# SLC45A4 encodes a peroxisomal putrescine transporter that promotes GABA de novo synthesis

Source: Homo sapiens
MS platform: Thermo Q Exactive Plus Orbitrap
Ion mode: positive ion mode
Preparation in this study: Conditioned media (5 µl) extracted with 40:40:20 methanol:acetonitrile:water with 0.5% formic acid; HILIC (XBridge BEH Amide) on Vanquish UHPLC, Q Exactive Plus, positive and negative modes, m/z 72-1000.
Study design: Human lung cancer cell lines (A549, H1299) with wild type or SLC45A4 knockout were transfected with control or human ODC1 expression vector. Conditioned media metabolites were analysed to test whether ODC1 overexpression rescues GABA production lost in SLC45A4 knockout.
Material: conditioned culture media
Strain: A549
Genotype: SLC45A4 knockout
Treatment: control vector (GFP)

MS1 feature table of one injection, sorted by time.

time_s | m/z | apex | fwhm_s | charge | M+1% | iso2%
3 | 87.092 | 1.8e5 | 3 | - | - | -
30 | 552.911 | 1.5e5 | 8 | - | - | -
31 | 578.906 | 1.8e5 | 5 | - | - | -
31 | 555.908 | 1.5e5 | 4 | - | - | -
31 | 569.937 | 1.1e5 | 5 | - | - | -
31 | 535.884 | 4.8e4 | 4 | - | - | -
41 | 579.909 | 4.3e4 | 7 | - | - | -
41 | 576.911 | 3.9e4 | 7 | - | - | -
45 | 556.910 | 4.6e4 | 3 | - | - | -
51 | 569.937 | 2.0e5 | 4 | - | - | -
51 | 597.912 | 1.3e5 | 4 | - | - | -
51 | 614.939 | 1.2e5 | 4 | - | - | -
51 | 214.988 | 1.0e5 | 4 | - | - | -
58 | 242.100 | 4.5e4 | 71 | - | - | -
60 | 572.935 | 2.4e5 | 7 | - | - | -
60 | 597.912 | 1.4e5 | 2 | - | - | -
60 | 614.939 | 1.2e5 | 6 | - | - | -
60 | 535.883 | 9.4e4 | 3 | - | - | -
60 | 576.910 | 7.3e4 | 6 | - | - | -
61 | 579.908 | 7.7e4 | 6 | - | - | -
63 | 619.882 | 4.5e4 | 7 | - | - | -
63 | 214.988 | 1.1e5 | 7 | - | - | -
63 | 556.910 | 9.2e4 | 3 | - | - | -
63 | 553.913 | 7.5e4 | 4 | - | - | -
63 | 573.935 | 5.8e4 | 7 | - | - | -
63 | 588.959 | 5.0e4 | 6 | - | - | -
69 | 490.345 | 4.6e4 | 3 | - | - | -
69 | 801.552 | 3.9e4 | 4 | - | - | -
69 | 508.319 | 5.6e4 | 6 | - | - | -
69 | 445.384 | 4.9e4 | 2 | - | - | -
69 | 177.038 | 4.1e4 | 67 | - | - | -
70 | 173.133 | 4.2e4 | 3 | - | - | -
70 | 390.337 | 6.6e4 | 5 | - | - | -
70 | 444.379 | 2.3e5 | 6 | - | - | -
70 | 428.300 | 1.5e5 | 8 | - | - | -
70 | 472.327 | 1.3e5 | 5 | - | - | -
70 | 516.353 | 1.1e5 | 5 | - | - | -
70 | 209.154 | 9.9e4 | 8 | - | - | -
70 | 560.379 | 8.7e4 | 5 | - | - | -
70 | 392.288 | 8.1e4 | 11 | - | - | -
70 | 370.259 | 7.9e4 | 6 | - | - | -
70 | 378.321 | 7.3e4 | 5 | - | - | -
70 | 384.347 | 6.5e4 | 6 | - | - | -
70 | 554.176 | 5.4e4 | 5 | - | - | -
70 | 445.374 | 4.9e4 | 3 | - | - | -
70 | 628.195 | 4.2e4 | 3 | - | - | -
70 | 698.499 | 4.2e4 | 4 | - | - | -
71 | 244.191 | 2.2e5 | 7 | - | - | -
71 | 492.324 | 1.4e5 | 6 | - | - | -
71 | 408.308 | 1.4e5 | 7 | - | - | -
71 | 788.537 | 8.2e4 | 6 | - | - | -
71 | 422.348 | 6.8e4 | 5 | - | - | -
71 | 767.025 | 6.2e4 | 5 | - | - | -
71 | 745.012 | 5.7e4 | 2 | - | - | -
71 | 552.484 | 4.9e4 | 4 | - | - | -
71 | 496.304 | 4.6e4 | 7 | - | - | -
71 | 250.119 | 7.4e4 | 6 | - | - | -
71 | 475.365 | 4.8e4 | 2 | - | - | -
71 | 350.327 | 9.7e4 | 9 | - | - | -
71 | 471.331 | 9.4e4 | 5 | - | - | -
71 | 302.196 | 8.3e4 | 10 | - | - | -
71 | 466.374 | 8.2e4 | 4 | - | - | -
71 | 341.316 | 7.0e4 | 5 | - | - | -
71 | 685.436 | 6.2e4 | 4 | - | - | -
71 | 317.209 | 5.9e4 | 5 | - | - | -
71 | 370.295 | 5.7e4 | 5 | - | - | -
71 | 510.400 | 4.9e4 | 3 | - | - | -
72 | 407.302 | 2.1e5 | 5 | - | - | -
72 | 394.316 | 1.8e5 | 5 | - | - | -
72 | 397.306 | 1.8e5 | 6 | - | - | -
72 | 350.290 | 1.8e5 | 5 | - | - | -
72 | 449.349 | 1.6e5 | 5 | - | - | -
72 | 768.538 | 1.3e5 | 4 | 1 | 56 | -
72 | 482.369 | 1.2e5 | 5 | - | - | -
72 | 502.317 | 9.5e4 | 5 | - | - | -
72 | 414.321 | 8.4e4 | 6 | - | - | -
72 | 355.246 | 7.4e4 | 5 | - | - | -
72 | 322.274 | 7.0e4 | 4 | - | - | -
72 | 487.298 | 7.0e4 | 7 | - | - | -
72 | 570.457 | 6.6e4 | 5 | - | - | -
72 | 744.509 | 6.1e4 | 6 | - | - | -
72 | 802.554 | 6.0e4 | 4 | - | - | -
72 | 540.331 | 5.4e4 | 10 | - | - | -
72 | 95.086 | 4.6e4 | 6 | - | - | -
72 | 474.269 | 2.1e5 | 7 | - | - | -
72 | 427.305 | 1.8e5 | 5 | - | - | -
72 | 438.343 | 1.6e5 | 5 | - | - | -
72 | 450.291 | 1.6e5 | 4 | - | - | -
72 | 438.379 | 1.1e5 | 9 | - | - | -
72 | 394.353 | 1.1e5 | 7 | - | - | -
72 | 502.374 | 1.1e5 | 4 | - | - | -
72 | 121.065 | 1.1e5 | 7 | - | - | -
72 | 810.550 | 9.5e4 | 5 | 2 | 87 | -
72 | 545.350 | 9.1e4 | 8 | - | - | -
72 | 485.359 | 8.2e4 | 3 | - | - | -
72 | 453.168 | 7.9e4 | 4 | - | - | -
72 | 832.561 | 7.4e4 | 6 | - | - | -
72 | 271.154 | 6.1e4 | 7 | - | - | -
72 | 789.038 | 5.7e4 | 5 | - | - | -
72 | 648.432 | 5.4e4 | 4 | - | - | -
72 | 527.400 | 5.2e4 | 3 | - | - | -
72 | 598.452 | 4.2e4 | 2 | - | - | -
72 | 441.332 | 1.5e5 | 5 | 1 | 30 | -
72 | 227.128 | 8.9e4 | 7 | - | - | -
72 | 428.337 | 8.2e4 | 4 | - | - | -
72 | 766.525 | 8.0e4 | 7 | - | - | -
72 | 227.201 | 7.2e4 | 6 | - | - | -
72 | 472.364 | 6.1e4 | 3 | - | - | -
72 | 446.254 | 5.9e4 | 6 | - | - | -
72 | 670.421 | 5.5e4 | 2 | - | - | -
72 | 141.113 | 5.2e4 | 2 | - | - | -
72 | 678.477 | 4.2e4 | 3 | - | - | -
73 | 458.348 | 1.1e5 | 5 | - | - | -
73 | 546.401 | 8.9e4 | 5 | - | - | -
73 | 424.363 | 8.2e4 | 6 | - | - | -
73 | 468.390 | 7.5e4 | 8 | - | - | -
73 | 590.391 | 6.9e4 | 3 | - | - | -
73 | 512.416 | 6.6e4 | 4 | - | - | -
73 | 465.262 | 6.6e4 | 5 | - | - | -
73 | 362.238 | 6.4e4 | 4 | - | - | -
73 | 352.306 | 4.6e4 | 4 | - | - | -
73 | 597.340 | 1.3e5 | 5 | - | - | -
73 | 553.314 | 1.2e5 | 5 | - | - | -
73 | 570.421 | 9.3e4 | 6 | - | - | -
73 | 685.392 | 8.3e4 | 4 | - | - | -
73 | 634.453 | 7.5e4 | 4 | - | - | -
73 | 229.199 | 5.8e4 | 9 | - | - | -
73 | 454.292 | 5.4e4 | 4 | - | - | -
73 | 855.076 | 5.2e4 | 3 | - | - | -
73 | 326.378 | 4.7e4 | 2 | - | - | -
73 | 581.366 | 1.8e5 | 4 | 1 | 34 | -
73 | 625.392 | 1.5e5 | 4 | 1 | 43 | -
73 | 669.418 | 1.3e5 | 4 | - | - | -
73 | 702.500 | 1.2e5 | 4 | - | - | -
73 | 526.395 | 1.1e5 | 5 | - | - | -
73 | 713.445 | 9.2e4 | 4 | - | - | -
73 | 509.289 | 8.6e4 | 5 | - | - | -
73 | 526.432 | 8.5e4 | 7 | - | - | -
73 | 757.471 | 7.1e4 | 3 | - | - | -
73 | 590.426 | 6.6e4 | 4 | - | - | -
73 | 614.484 | 4.8e4 | 4 | - | - | -
73 | 634.416 | 4.6e4 | 4 | - | - | -
74 | 641.366 | 1.2e5 | 4 | - | - | -
74 | 614.447 | 1.0e5 | 4 | 1 | 51 | -
74 | 474.291 | 6.5e4 | 2 | - | - | -
74 | 253.180 | 4.8e4 | 2 | - | - | -
74 | 482.405 | 1.1e5 | 5 | - | - | -
74 | 460.269 | 1.0e5 | 5 | - | - | -
74 | 790.552 | 8.3e4 | 5 | - | - | -
74 | 742.495 | 7.2e4 | 5 | - | - | -
74 | 287.100 | 5.7e4 | 7 | - | - | -
74 | 658.473 | 1.2e5 | 4 | - | - | -
74 | 746.526 | 1.1e5 | 5 | - | - | -
74 | 490.330 | 9.4e4 | 3 | - | - | -
74 | 468.317 | 7.9e4 | 3 | - | - | -
74 | 786.521 | 7.5e4 | 5 | - | - | -
74 | 830.547 | 7.5e4 | 4 | - | - | -
74 | 723.512 | 7.3e4 | 9 | - | - | -
74 | 512.343 | 7.0e4 | 4 | - | - | -
74 | 729.418 | 5.6e4 | 4 | - | - | -
74 | 301.056 | 5.4e4 | 5 | - | - | -
74 | 930.626 | 4.9e4 | 2 | - | - | -
74 | 686.505 | 4.5e4 | 3 | - | - | -
75 | 517.354 | 2.5e5 | 5 | - | - | -
75 | 614.938 | 2.2e5 | 2 | - | - | -
75 | 289.293 | 9.8e4 | 10 | - | - | -
75 | 972.646 | 9.7e4 | 5 | - | - | -
75 | 588.959 | 8.8e4 | 2 | - | - | -
75 | 368.425 | 8.5e4 | 7 | - | - | -
75 | 310.222 | 6.2e4 | 8 | - | - | -
75 | 698.468 | 5.7e4 | 4 | - | - | -
75 | 540.373 | 5.1e4 | 2 | - | - | -
75 | 116.071 | 5.0e4 | 2 | - | - | -
75 | 470.333 | 4.6e4 | 2 | - | - | -
75 | 416.249 | 4.9e4 | 4 | - | - | -
75 | 363.228 | 4.7e4 | 8 | - | - | -
76 | 164.079 | 4.8e4 | 7 | - | - | -
76 | 187.058 | 4.7e4 | 4 | - | - | -
76 | 495.842 | 1.7e5 | 6 | - | - | -
76 | 929.623 | 1.6e5 | 4 | - | - | -
76 | 517.855 | 1.3e5 | 6 | - | - | -
76 | 539.367 | 1.2e5 | 7 | - | - | -
76 | 312.363 | 5.2e4 | 4 | - | - | -
76 | 278.131 | 5.0e4 | 6 | - | - | -
76 | 282.191 | 4.7e4 | 8 | - | - | -
76 | 316.321 | 9.5e4 | 9 | - | - | -
76 | 284.331 | 8.4e4 | 5 | - | - | -
76 | 561.380 | 6.6e4 | 5 | - | - | -
76 | 199.073 | 4.5e4 | 2 | - | - | -
77 | 120.056 | 4.5e4 | 3 | - | - | -
77 | 341.316 | 4.1e4 | 4 | - | - | -
77 | 138.030 | 4.6e4 | 4 | - | - | -
77 | 399.178 | 4.2e4 | 4 | - | - | -
78 | 275.110 | 4.5e4 | 2 | - | - | -
78 | 235.154 | 4.3e4 | 4 | - | - | -
78 | 609.401 | 1.3e5 | 5 | 2 | 71 | -
78 | 587.387 | 9.6e4 | 5 | - | - | -
78 | 406.280 | 8.3e4 | 9 | - | - | -
78 | 667.442 | 8.2e4 | 4 | 2 | 83 | -
78 | 711.468 | 7.9e4 | 4 | 2 | 93 | -
78 | 242.100 | 4.8e4 | 2 | - | - | -
78 | 230.140 | 4.0e4 | 4 | - | - | -
78 | 689.456 | 1.1e5 | 4 | 2 | 64 | -
78 | 645.430 | 8.8e4 | 3 | - | - | -
78 | 760.585 | 6.9e4 | 7 | - | - | -
79 | 274.274 | 2.3e5 | 5 | - | - | -
79 | 733.984 | 6.7e4 | 4 | - | - | -
79 | 117.091 | 5.1e4 | 14 | - | - | -
79 | 345.232 | 4.2e4 | 3 | - | - | -
79 | 597.912 | 2.1e5 | 3 | - | - | -
79 | 614.939 | 2.0e5 | 3 | - | - | -
79 | 535.883 | 1.8e5 | 3 | - | - | -
79 | 576.911 | 1.3e5 | 3 | - | - | -
79 | 588.959 | 8.6e4 | 2 | - | - | -
79 | 228.269 | 7.7e4 | 4 | - | - | -
79 | 256.014 | 5.1e4 | 2 | - | - | -
79 | 115.076 | 4.1e4 | 6 | - | - | -
80 | 675.440 | 2.5e5 | 5 | 2 | 78 | -
80 | 719.466 | 2.3e5 | 4 | 2 | 75 | -
80 | 631.414 | 1.8e5 | 4 | 2 | 67 | -
80 | 763.994 | 1.4e5 | 4 | - | - | -
80 | 733.482 | 1.1e5 | 4 | - | - | -
80 | 755.494 | 7.5e4 | 3 | 2 | 82 | -
80 | 587.889 | 6.5e4 | 3 | - | - | -
80 | 777.507 | 6.2e4 | 4 | 2 | 94 | -
80 | 786.509 | 5.7e4 | 3 | - | - | -
80 | 565.375 | 5.7e4 | 4 | - | - | -
80 | 741.479 | 1.8e5 | 5 | 2 | 84 | -
80 | 785.505 | 1.2e5 | 4 | 2 | 91 | -
80 | 807.519 | 8.8e4 | 4 | 2 | 83 | -
80 | 304.286 | 6.2e4 | 5 | - | - | -
80 | 209.173 | 4.8e4 | 3 | - | - | -
80 | 166.098 | 4.3e4 | 15 | - | - | -
80 | 325.237 | 6.5e4 | 4 | - | - | -
80 | 830.034 | 5.1e4 | 3 | - | - | -
80 | 413.250 | 4.9e4 | 3 | - | - | -
81 | 763.492 | 1.7e5 | 4 | 1 | 40 | -
81 | 244.264 | 8.5e4 | 5 | - | - | -
81 | 703.575 | 7.7e4 | 4 | - | - | -
81 | 369.224 | 6.5e4 | 15 | - | - | -
81 | 224.186 | 4.3e4 | 5 | - | - | -
81 | 326.196 | 4.2e4 | 2 | - | - | -
81 | 223.154 | 4.2e4 | 5 | - | - | -
81 | 200.201 | 4.1e4 | 3 | - | - | -
81 | 230.248 | 7.5e4 | 5 | - | - | -
81 | 272.259 | 7.4e4 | 6 | - | - | -
81 | 522.356 | 6.9e4 | 5 | - | - | -
81 | 673.412 | 6.8e4 | 6 | - | - | -
81 | 203.995 | 6.4e4 | 112 | - | - | -
81 | 252.189 | 5.4e4 | 3 | - | - | -
81 | 443.273 | 5.1e4 | 5 | - | - | -
81 | 415.277 | 5.1e4 | 4 | - | - | -
81 | 414.285 | 4.5e4 | 3 | - | - | -
81 | 628.885 | 2.3e5 | 5 | - | - | -
81 | 273.167 | 1.2e5 | 6 | - | - | -
81 | 297.217 | 9.4e4 | 12 | - | - | -
81 | 629.386 | 8.6e4 | 5 | - | - | -
81 | 205.147 | 8.2e4 | 5 | - | - | -
81 | 328.212 | 7.6e4 | 7 | - | - | -
81 | 460.312 | 7.1e4 | 4 | - | - | -
81 | 170.137 | 6.3e4 | 12 | - | - | -
81 | 460.276 | 6.3e4 | 18 | - | - | -
81 | 760.461 | 6.0e4 | 4 | - | - | -
81 | 636.417 | 5.0e4 | 3 | - | - | -
81 | 242.100 | 4.8e4 | 3 | - | - | -
82 | 372.223 | 1.2e5 | 20 | - | - | -
82 | 738.448 | 1.1e5 | 5 | 2 | 69 | -
82 | 512.986 | 5.4e4 | 4 | - | - | -
82 | 540.331 | 2.5e5 | 6 | 2 | 67 | -
82 | 694.422 | 2.3e5 | 5 | 2 | 72 | -
82 | 496.340 | 2.0e5 | 5 | - | - | -
82 | 592.390 | 5.4e4 | 4 | - | - | -
82 | 437.291 | 4.9e4 | 4 | - | - | -
82 | 169.170 | 4.5e4 | 4 | - | - | -
82 | 401.263 | 4.0e4 | 2 | - | - | -
82 | 672.409 | 2.3e5 | 6 | 2 | 87 | -
82 | 716.435 | 1.5e5 | 5 | 2 | 74 | -
82 | 524.371 | 1.4e5 | 4 | - | - | -
82 | 421.260 | 6.9e4 | 5 | - | - | -
82 | 548.364 | 5.8e4 | 4 | - | - | -
82 | 416.286 | 4.3e4 | 3 | - | - | -
82 | 395.239 | 4.2e4 | 2 | - | - | -
83 | 651.399 | 1.0e5 | 6 | - | - | -
83 | 305.157 | 5.8e4 | 13 | - | - | -
83 | 760.963 | 5.2e4 | 3 | - | - | -
83 | 237.144 | 5.2e4 | 12 | - | - | -
83 | 267.144 | 4.9e4 | 37 | - | - | -
83 | 504.302 | 4.4e4 | 6 | - | - | -
83 | 692.406 | 4.4e4 | 8 | - | - | -
83 | 496.304 | 1.7e5 | 7 | 2 | 50 | -
83 | 261.131 | 1.3e5 | 17 | - | - | -
83 | 563.347 | 7.3e4 | 5 | - | - | -
83 | 351.213 | 6.2e4 | 15 | - | - | -
83 | 289.126 | 6.2e4 | 17 | - | - | -
84 | 518.317 | 2.3e5 | 7 | 2 | 45 | -
84 | 309.217 | 6.3e4 | 19 | - | - | -
84 | 652.412 | 5.7e4 | 10 | - | - | -
84 | 416.249 | 9.0e4 | 18 | - | - | -
84 | 517.328 | 5.8e4 | 3 | - | - | -
84 | 166.055 | 1.3e5 | 17 | - | - | -
84 | 473.302 | 9.1e4 | 6 | - | - | -
84 | 495.315 | 6.5e4 | 4 | - | - | -
84 | 182.026 | 5.7e4 | 16 | - | - | -
84 | 249.073 | 5.2e4 | 6 | - | - | -
84 | 163.100 | 4.8e4 | 17 | - | - | -
84 | 218.108 | 4.7e4 | 10 | - | - | -
85 | 183.062 | 1.7e5 | 16 | - | - | -
85 | 474.291 | 1.4e5 | 10 | 2 | 39 | -
85 | 206.028 | 1.3e5 | 16 | - | - | -
85 | 245.100 | 1.2e5 | 25 | - | - | -
85 | 452.278 | 7.8e4 | 10 | - | - | -
85 | 430.265 | 7.2e4 | 11 | - | - | -
85 | 234.170 | 6.5e4 | 20 | - | - | -
85 | 322.213 | 6.4e4 | 17 | - | - | -
85 | 138.030 | 4.0e4 | 3 | - | - | -
85 | 208.075 | 4.0e4 | 4 | - | - | -
85 | 397.306 | 3.8e4 | 5 | - | - | -
85 | 432.281 | 1.9e5 | 21 | 1 | 21 | -
85 | 124.024 | 1.4e5 | 17 | - | - | -
85 | 202.056 | 6.0e4 | 14 | - | - | -
85 | 134.118 | 5.1e4 | 21 | - | - | -
85 | 156.088 | 7.7e4 | 22 | - | - | -
85 | 297.991 | 7.5e4 | 12 | - | - | -
85 | 177.038 | 6.0e4 | 18 | - | - | -
85 | 291.972 | 4.2e4 | 12 | - | - | -
86 | 199.039 | 2.5e5 | 18 | - | - | -
86 | 247.004 | 9.4e4 | 14 | - | - | -
86 | 194.041 | 7.7e4 | 15 | - | - | -
86 | 239.978 | 7.3e4 | 29 | - | - | -
86 | 451.289 | 7.2e4 | 9 | - | - | -
86 | 407.262 | 6.2e4 | 7 | - | - | -
86 | 319.136 | 6.0e4 | 16 | - | - | -
86 | 252.171 | 5.6e4 | 21 | - | - | -
86 | 158.118 | 5.4e4 | 37 | - | - | -
86 | 216.028 | 5.3e4 | 23 | - | - | -
86 | 214.998 | 5.0e4 | 18 | - | - | -
86 | 206.078 | 2.5e5 | 17 | - | - | -
86 | 133.983 | 2.4e5 | 21 | - | - | -
86 | 152.203 | 2.0e5 | 13 | - | - | -
86 | 262.982 | 1.9e5 | 15 | - | - | -
86 | 185.021 | 1.5e5 | 17 | - | - | -
86 | 231.084 | 1.5e5 | 25 | - | - | -
86 | 129.139 | 1.0e5 | 11 | - | - | -
86 | 250.995 | 1.0e5 | 17 | - | - | -
86 | 98.976 | 7.4e4 | 17 | - | - | -
86 | 154.005 | 7.3e4 | 22 | - | - | -
86 | 429.275 | 7.2e4 | 9 | - | - | -
86 | 608.386 | 6.9e4 | 17 | - | - | -
86 | 160.181 | 6.3e4 | 12 | - | - | -
86 | 215.223 | 6.1e4 | 13 | - | - | -
86 | 240.152 | 5.8e4 | 20 | - | - | -
86 | 187.058 | 4.9e4 | 35 | - | - | -
86 | 151.197 | 4.6e4 | 5 | - | - | -
86 | 188.128 | 4.1e4 | 33 | - | - | -
86 | 338.968 | 4.0e4 | 3 | - | - | -
86 | 323.040 | 4.0e4 | 8 | - | - | -
86 | 253.175 | 3.8e4 | 3 | - | - | -
86 | 270.155 | 1.4e5 | 24 | - | - | -
86 | 105.043 | 1.1e5 | 30 | - | - | -
86 | 210.019 | 9.6e4 | 17 | - | - | -
86 | 139.018 | 9.4e4 | 17 | - | - | -
86 | 112.112 | 7.9e4 | 19 | - | - | -
86 | 224.128 | 7.4e4 | 24 | - | - | -
86 | 229.013 | 6.0e4 | 15 | - | - | -
86 | 158.996 | 5.7e4 | 14 | - | - | -
86 | 270.040 | 5.4e4 | 15 | - | - | -
86 | 177.143 | 4.9e4 | 12 | - | - | -
86 | 183.051 | 4.3e4 | 23 | - | - | -
87 | 158.013 | 1.5e5 | 20 | - | - | -
87 | 323.197 | 4.8e4 | 16 | - | - | -
87 | 186.043 | 4.4e4 | 13 | - | - | -
87 | 116.046 | 4.2e4 | 2 | - | - | -
87 | 314.181 | 1.6e5 | 24 | - | - | -
87 | 218.034 | 1.6e5 | 15 | - | - | -
87 | 275.110 | 1.3e5 | 17 | - | - | -
87 | 180.102 | 1.3e5 | 24 | - | - | -
87 | 280.954 | 7.2e4 | 20 | - | - | -
87 | 160.076 | 6.7e4 | 22 | - | - | -
87 | 339.018 | 4.7e4 | 12 | - | - | -
87 | 121.040 | 4.3e4 | 25 | - | - | -
87 | 201.026 | 9.4e4 | 15 | - | - | -
87 | 256.024 | 7.2e4 | 24 | - | - | -
87 | 159.970 | 6.8e4 | 27 | - | - | -
87 | 478.860 | 4.6e4 | 2 | - | - | -
87 | 760.584 | 3.8e4 | 4 | - | - | -
88 | 176.997 | 1.9e5 | 21 | - | - | -
88 | 235.018 | 4.8e4 | 5 | - | - | -
88 | 116.107 | 5.7e4 | 30 | - | - | -
88 | 138.055 | 5.6e4 | 26 | - | - | -
88 | 185.165 | 5.6e4 | 14 | - | - | -
88 | 341.252 | 4.1e4 | 33 | - | - | -
88 | 265.177 | 1.4e5 | 22 | - | - | -
88 | 128.954 | 1.2e5 | 18 | - | - | -
88 | 520.333 | 1.0e5 | 18 | - | - | -
88 | 253.128 | 6.3e4 | 23 | - | - | -
88 | 301.205 | 6.3e4 | 25 | - | - | -
88 | 143.118 | 5.9e4 | 37 | - | - | -
88 | 648.380 | 5.7e4 | 16 | - | - | -
88 | 257.179 | 5.4e4 | 19 | - | - | -
88 | 94.066 | 4.7e4 | 32 | - | - | -
